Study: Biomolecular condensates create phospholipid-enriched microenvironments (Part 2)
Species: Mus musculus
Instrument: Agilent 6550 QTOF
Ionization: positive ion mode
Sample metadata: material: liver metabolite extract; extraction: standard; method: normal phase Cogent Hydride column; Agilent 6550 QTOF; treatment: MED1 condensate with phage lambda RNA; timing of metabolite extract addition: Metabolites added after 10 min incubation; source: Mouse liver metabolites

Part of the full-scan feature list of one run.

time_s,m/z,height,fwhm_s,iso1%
8,264.2,2.0e3,16,-
9,199.2,9.0e3,9,-
9,223.2,2.5e3,11,-
9,309.3,1.9e3,6,-
9,234.2,9.6e2,9,-
9,500.5,7.8e2,7,-
10,123.1,1.1e4,8,-
10,371.3,6.3e3,11,-
10,170.1,1.1e3,6,-
10,510.5,1.1e3,10,-
10,554.5,1.1e3,26,-
10,493.5,8.6e2,15,-
10,310.2,7.0e2,6,-
10,554.5,6.9e2,5,-
11,287.2,1.4e3,8,-
12,365.3,1.3e3,4,-
12,179.1,9.2e2,20,-
12,444.4,9.1e2,8,-
12,220.2,8.9e2,8,-
12,443.4,8.2e2,6,-
13,139.1,2.7e3,6,-
13,111.1,2.7e3,15,-
13,237.2,2.2e3,8,-
13,242.2,1.9e3,13,-
13,284.3,1.5e3,6,-
13,302.3,1.2e3,7,-
13,486.4,9.7e2,23,-
13,359.3,9.7e2,12,-
13,466.5,9.5e2,8,-
13,282.2,7.6e2,6,-
14,95.1,4.2e3,9,-
14,468.5,1.8e3,6,-
14,135.1,1.6e3,4,-
14,221.2,1.4e3,9,-
14,340.3,1.1e3,9,-
14,196.1,1.0e3,19,-
14,594.6,6.6e2,6,-
14,433.3,6.3e2,8,-
15,358.3,1.7e3,17,-
16,371.3,4.3e3,7,-
16,119.1,1.1e3,12,-
16,151.1,1.1e3,5,-
17,185.2,5.5e3,6,-
17,141.1,3.2e3,8,-
17,353.3,2.3e3,14,-
17,209.2,2.3e3,4,-
17,351.3,1.5e3,10,-
17,249.2,9.4e2,9,-
17,116.1,9.4e2,14,-
17,366.4,7.5e2,7,-
18,223.2,2.7e3,16,-
18,309.3,2.3e3,9,-
18,284.2,1.4e3,12,-
18,293.2,1.4e3,17,-
18,400.4,1.2e3,11,-
18,345.3,1.0e3,10,-
18,511.5,8.1e2,17,-
19,232.2,1.4e3,15,-
19,298.3,1.3e3,9,-
19,93.1,1.3e3,20,-
19,566.6,1.0e3,25,-
19,198.1,7.9e2,8,-
20,95.1,3.9e3,7,-
20,270.2,1.8e3,5,-
20,167.1,1.8e3,7,-
20,337.3,1.8e3,8,-
20,113.1,1.3e3,9,-
20,155.1,1.1e3,20,-
20,479.4,1.1e3,24,-
20,402.4,9.2e2,23,-
20,528.5,9.1e2,6,-
20,479.5,8.9e2,12,-
20,407.4,8.1e2,12,-
20,231.2,7.5e2,12,-
20,458.4,7.4e2,12,-
20,514.4,7.3e2,9,-
20,348.3,6.9e2,7,-
21,290.2,6.9e2,9,-
21,255.3,5.7e2,7,-
22,293.2,1.3e3,14,-
22,321.3,1.2e3,9,-
22,399.4,1.1e3,11,-
22,307.3,9.8e2,13,-
22,250.2,9.6e2,22,-
22,265.3,9.3e2,7,-
22,594.6,9.1e2,15,-
22,429.4,8.9e2,12,-
22,580.6,8.1e2,10,-
22,310.2,7.2e2,9,-
22,260.2,6.4e2,14,-
23,342.3,4.5e3,13,-
23,158.2,4.1e3,10,-
23,371.3,4.1e3,3,-
23,384.3,3.7e3,16,-
23,143.1,3.1e3,27,-
23,139.1,3.0e3,18,-
23,260.2,2.3e3,19,-
23,360.3,1.9e3,7,-
23,484.5,1.5e3,9,-
23,163.1,1.2e3,23,-
23,190.1,9.1e2,25,-
23,596.6,8.3e2,9,-
23,85.1,8.2e2,12,-
23,320.2,7.4e2,12,-
23,507.5,7.1e2,14,-
23,404.3,6.5e2,8,-
24,289.2,7.7e2,10,-
24,366.4,7.4e2,10,-
25,111.1,2.4e3,5,-
25,135.1,1.2e3,6,-
25,359.3,8.0e2,4,-
25,277.2,7.7e2,7,-
25,457.4,7.2e2,7,-
26,371.3,5.5e3,8,-
26,225.2,1.9e3,10,-
26,337.3,1.8e3,7,-
26,192.1,9.3e2,10,-
26,429.4,7.6e2,5,-
27,158.2,5.5e3,4,15
27,365.3,1.6e3,13,-
27,246.2,1.5e3,5,-
27,326.3,1.5e3,9,-
27,307.3,1.1e3,7,-
27,209.2,9.9e2,11,-
27,254.2,9.7e2,24,-
27,263.2,8.8e2,8,-
27,361.3,8.2e2,19,-
27,445.3,7.5e2,14,-
27,324.3,7.1e2,12,-
28,125.1,3.6e3,5,-
28,130.2,3.0e3,23,-
28,469.4,1.4e3,10,-
28,149.1,1.3e3,16,-
28,298.3,1.3e3,7,-
28,483.5,1.2e3,8,-
28,277.2,1.1e3,11,-
28,443.4,1.0e3,14,-
28,107.1,1.0e3,10,-
28,421.4,1.0e3,6,-
28,292.2,9.8e2,8,-
28,435.4,9.6e2,6,-
28,456.4,9.1e2,15,-
28,512.5,9.1e2,19,-
28,240.2,8.4e2,9,-
28,97.1,8.1e2,5,-
28,267.3,7.6e2,15,-
28,226.2,7.4e2,11,-
28,170.1,7.1e2,7,-
28,280.2,6.8e2,9,-
29,468.5,1.8e3,6,-
29,510.5,1.1e3,19,-
29,525.5,5.9e2,7,-
30,451.4,1.6e3,15,-
30,465.5,9.4e2,6,-
30,172.1,8.2e2,5,-
30,374.3,7.7e2,5,-
30,212.2,6.5e2,7,-
31,388.3,1.4e3,15,-
35,1007.1,3.9e4,4,-
35,127.1,3.4e4,5,-
35,118.1,3.3e4,20,-
35,400.3,2.9e4,4,-
35,675.1,2.6e4,4,51
35,344.2,2.4e4,44,-
35,302.2,2.1e4,29,-
35,217.1,2.0e4,12,-
35,288.2,1.8e4,43,-
35,469.4,1.3e4,6,-
36,633.1,3.6e4,5,51
36,344.0,3.3e4,11,-
36,181.1,3.2e4,4,-
36,414.4,2.8e4,11,-
36,316.2,2.7e4,5,-
36,260.2,2.7e4,4,-
36,377.1,2.6e4,9,-
36,136.1,2.5e4,18,-
36,339.2,2.4e4,5,-
36,465.1,2.4e4,12,-
36,249.1,2.4e4,20,-
36,428.4,2.4e4,18,-
36,302.0,2.2e4,9,-
36,270.2,2.2e4,43,-
36,671.1,2.2e4,7,-
36,147.1,2.1e4,9,-
36,191.1,2.1e4,13,-
36,159.1,2.0e4,42,-
36,399.3,2.0e4,23,-
36,384.0,1.9e4,16,-
36,444.4,1.9e4,9,-
36,167.1,1.8e4,16,-
36,426.4,1.8e4,40,-
36,406.0,1.7e4,10,-
36,259.1,1.7e4,6,-
36,325.1,1.6e4,4,-
36,281.2,1.5e4,20,-
36,217.1,1.5e4,21,-
36,265.1,1.5e4,20,-
36,155.1,1.5e4,7,-
36,440.4,1.3e4,12,-
36,224.1,1.3e4,18,-
36,153.1,1.2e4,15,-
36,205.1,1.2e4,5,-
36,288.0,1.2e4,8,-
36,551.1,9.9e3,14,-
36,379.3,9.5e3,4,-
37,272.2,2.3e4,19,-
37,109.1,2.1e4,8,-
37,647.1,1.8e4,17,-
37,298.2,1.6e4,6,-
37,221.2,1.1e4,10,-
37,321.3,9.3e3,5,-
38,132.1,3.4e4,41,-
38,342.3,3.2e4,9,-
38,388.3,2.9e4,7,-
38,177.1,2.7e4,19,-
38,173.1,2.0e4,42,-
38,151.1,1.4e4,11,-
38,342.2,1.4e4,42,-
38,427.4,1.4e4,7,-
38,983.1,1.3e4,15,-
38,168.1,1.3e4,41,-
38,580.1,1.2e4,13,-
38,195.1,1.1e4,41,-
38,580.1,1.1e4,15,-
39,353.3,3.7e4,17,-
39,181.1,3.6e4,4,-
39,328.3,3.5e4,8,-
39,273.2,2.5e4,7,-
39,251.2,2.3e4,8,-
39,174.1,2.2e4,24,-
39,166.1,1.6e4,42,-
39,567.0,1.4e4,13,-
39,141.1,1.3e4,7,-
39,385.1,1.3e4,16,-
39,373.3,1.0e4,20,-
39,333.2,1.0e4,20,-
39,234.1,9.9e3,21,-
39,368.3,9.9e3,9,-
39,365.3,9.1e3,7,-
40,273.2,3.3e4,42,-
40,371.1,3.2e4,18,-
40,137.1,2.1e4,16,-
40,281.2,2.0e4,4,-
40,304.2,1.8e4,9,-
40,323.2,1.4e4,19,-
40,114.1,1.1e4,15,-
40,583.2,1.1e4,10,-
40,114.1,9.4e3,8,-
40,345.3,9.1e3,10,-
40,331.3,9.0e3,5,-
41,400.1,1.2e4,16,-
41,244.1,1.1e4,15,-
41,316.1,9.9e3,14,-
42,300.2,3.4e4,13,-
42,259.2,3.2e4,11,-
42,125.1,2.6e4,21,-
42,418.1,2.3e4,20,-
42,202.1,2.2e4,18,-
42,156.1,2.1e4,40,-
42,200.1,2.1e4,42,-
42,279.2,2.0e4,42,-
42,243.1,1.5e4,27,-
42,207.1,1.2e4,17,-
42,279.2,9.0e3,20,-
42,231.1,8.9e3,11,-
43,902.2,1.6e4,16,-
43,151.1,1.3e4,43,-
43,141.1,1.3e4,4,-
43,102.1,1.1e4,19,-
43,238.1,9.7e3,21,-
43,331.3,8.7e3,4,-
44,185.2,2.1e4,43,-
44,155.1,1.7e4,8,-
44,286.2,1.6e4,20,-
44,365.3,1.3e4,42,-
44,334.2,1.2e4,22,-
44,101.1,1.0e4,34,-
45,286.2,3.7e4,19,-
45,332.2,3.7e4,14,-
45,272.2,3.0e4,27,-
45,388.3,3.0e4,7,-
45,145.1,3.0e4,42,-
45,86.1,2.6e4,41,-
45,298.3,2.1e4,8,-
45,255.2,1.9e4,18,-
45,269.2,1.6e4,20,-
45,187.1,1.6e4,42,-
45,427.4,1.5e4,10,-
45,697.3,1.2e4,14,-
45,481.4,1.2e4,27,-
45,221.1,1.1e4,4,-
45,454.4,1.1e4,26,-
45,157.1,1.0e4,19,-
45,249.2,8.5e3,5,-
46,251.2,2.6e4,7,-
46,357.3,1.9e4,43,-
46,283.2,1.5e4,41,-
46,231.2,1.2e4,21,-
46,440.4,1.2e4,15,-
46,309.2,1.2e4,42,-
46,203.1,1.2e4,38,-
46,138.1,1.1e4,45,-
46,143.1,1.1e4,33,-
46,261.1,9.6e3,6,-
46,368.3,9.0e3,9,-
47,360.3,3.5e4,15,-
47,189.1,3.0e4,15,-
47,345.1,1.6e4,19,-
47,186.1,1.2e4,21,-
47,173.1,1.1e4,26,-
47,288.3,8.9e3,10,-
48,930.2,2.4e4,17,42
48,444.4,1.5e4,9,-
48,333.1,1.1e4,13,-
49,316.3,3.6e4,15,-
49,386.3,2.7e4,6,-
49,242.2,2.2e4,40,-
49,354.2,1.9e4,43,-
49,155.1,1.7e4,6,-
49,90.1,1.0e4,17,-
50,355.3,3.9e4,18,-
50,100.1,1.5e4,41,-
50,125.1,1.3e4,24,-
50,135.1,1.1e4,21,-
50,359.3,1.0e4,19,-
51,600.2,1.6e4,6,-
51,221.1,1.0e4,6,-
52,353.3,3.9e4,21,-
52,367.3,3.6e4,20,34
53,335.0,3.9e4,10,-
53,319.3,2.9e4,11,-
53,674.3,2.5e4,11,34
53,411.3,2.3e4,43,-
53,386.3,1.3e4,31,-
53,544.3,1.3e4,6,-
53,703.2,1.2e4,7,-
54,316.2,3.6e4,14,-
54,386.3,3.5e4,24,-
54,675.2,2.0e4,10,-
54,372.2,2.0e4,42,-
54,689.3,1.7e4,12,-
54,458.4,1.7e4,43,-
54,323.3,1.6e4,39,-
54,423.4,1.5e4,44,-
54,695.4,1.4e4,9,-
54,444.3,1.4e4,31,-
54,151.1,1.4e4,30,-
54,196.1,8.5e3,12,-
55,367.3,3.5e4,32,35
55,247.1,3.0e4,32,-
55,319.3,2.8e4,9,-
55,409.4,2.5e4,42,-
55,364.3,2.5e4,11,-
55,337.3,2.2e4,13,-
55,155.1,1.9e4,20,-
55,370.3,1.6e4,43,-
55,365.3,1.5e4,28,-
55,207.1,1.3e4,38,-
55,354.3,1.3e4,42,-
55,347.3,1.0e4,27,-
55,345.3,1.0e4,7,-
55,421.4,9.7e3,4,-
56,408.4,3.5e4,11,-
56,383.3,3.1e4,43,-
56,363.3,2.5e4,9,-
56,395.3,2.5e4,28,34
56,281.2,2.4e4,22,-
56,265.2,2.0e4,13,-
56,632.2,2.0e4,9,-
56,279.2,1.8e4,31,-
56,467.4,1.4e4,42,-
56,495.5,1.3e4,42,-
56,502.3,1.2e4,5,-
56,375.3,1.2e4,28,-
56,275.2,1.1e4,6,-
56,422.4,1.1e4,4,-
56,401.3,1.0e4,30,-
56,393.4,9.1e3,11,-
57,253.2,3.1e4,43,-
57,339.3,3.0e4,27,-
57,385.3,2.9e4,32,-
57,270.2,2.7e4,6,-
57,453.4,2.6e4,13,-
57,325.2,2.1e4,42,-
57,343.2,2.1e4,30,-
57,444.4,1.9e4,22,-
57,267.2,1.6e4,43,-
57,466.4,1.5e4,10,-
57,350.3,1.4e4,40,-
57,239.1,1.4e4,43,-
57,451.4,1.2e4,17,-
57,509.5,1.1e4,35,-
57,149.1,1.1e4,36,-
57,510.5,1.1e4,20,-
57,418.3,1.1e4,28,-
57,407.3,1.0e4,5,-
57,486.4,9.2e3,7,-
57,484.4,9.2e3,25,-
58,181.1,3.9e4,18,-
58,369.3,3.7e4,43,-
